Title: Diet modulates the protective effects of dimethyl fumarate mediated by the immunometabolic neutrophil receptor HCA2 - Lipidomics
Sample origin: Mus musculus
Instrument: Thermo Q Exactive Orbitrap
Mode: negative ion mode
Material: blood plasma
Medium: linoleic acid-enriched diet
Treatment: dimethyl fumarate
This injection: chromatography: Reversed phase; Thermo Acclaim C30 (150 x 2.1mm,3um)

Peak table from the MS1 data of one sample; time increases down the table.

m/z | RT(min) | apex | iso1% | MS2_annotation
855.509 | 6.92 | 2.0e6 | 52 |
604.461 | 6.92 | 1.4e6 | 33 |
686.521 | 6.92 | 1.1e6 | 42 |
832.538 | 6.97 | 4.2e6 | 52 |
764.550 | 7.01 | 4.2e7 | 51 |
900.526 | 7.01 | 1.2e6 | 45 |
1370.778 | 7.07 | 1.7e7 | 76 |
722.498 | 7.07 | 9.4e6 | 41 | PC 28:0, C36H72NO8P [M+HCOO]-
898.560 | 7.07 | 5.0e6 | 57 | PC 42:10, C50H80NO8P [M+HCOO]-
662.476 | 7.07 | 2.8e6 | 37 | C35H69NO8P-
1438.765 | 7.07 | 2.0e6 | 66 |
848.545 | 7.11 | 3.6e6 | 50 | PC 38:7, C46H78NO8P [M+HCOO]-
745.550 | 7.16 | 2.0e7 | 45 | C40H78N2O8P-
685.529 | 7.16 | 7.3e6 | 47 | C38H74N2O6P-
748.513 | 7.16 | 5.3e6 | 44 | PC 30:1, C38H74NO8P [M+HCOO]-
813.538 | 7.16 | 2.6e6 | 45 | C41H79N2NaO10P-
881.523 | 7.16 | 1.5e6 | 60 |
688.492 | 7.16 | 1.3e6 | 43 |
798.529 | 7.25 | 1.3e7 | 49 | PC 34:4, C42H76NO8P [M+HCOO]-
738.508 | 7.25 | 2.1e6 | 42 |
866.517 | 7.25 | 1.3e6 | 44 | C44H78NNaO12P-
874.561 | 7.40 | 1.4e7 | 54 |
588.466 | 7.40 | 1.0e7 | 39 |
942.548 | 7.40 | 1.6e6 | 60 |
652.456 | 7.40 | 1.4e6 | 40 | LPC 24:0, C32H66NO7P [M+HCOO]-
824.545 | 7.46 | 1.4e7 | 50 | PC 36:5, C44H78NO8P [M+HCOO]-
764.524 | 7.46 | 1.6e6 | 47 |
892.532 | 7.46 | 1.4e6 | 49 | C46H80NNaO12P-
774.529 | 7.51 | 2.2e7 | 46 | PC 32:2, C40H76NO8P [M+HCOO]-
881.519 | 7.51 | 3.9e6 | 47 | PI 38:6, C47H79O13P [M-H]-
714.508 | 7.51 | 3.8e6 | 45 |
842.516 | 7.51 | 1.7e6 | 44 | C42H78NNaO12P-
910.504 | 7.51 | 1.2e6 | 49 |
765.577 | 7.61 | 2.0e6 | 43 |
632.493 | 7.61 | 1.7e6 | 39 |
800.545 | 7.66 | 1.8e7 | 54 | PC 34:3, C42H78NO8P [M+HCOO]-
733.551 | 7.66 | 1.0e7 | 44 |
673.529 | 7.66 | 4.3e6 | 42 |
741.527 | 7.66 | 1.3e6 | 24 |
850.561 | 7.72 | 3.8e7 | 53 |
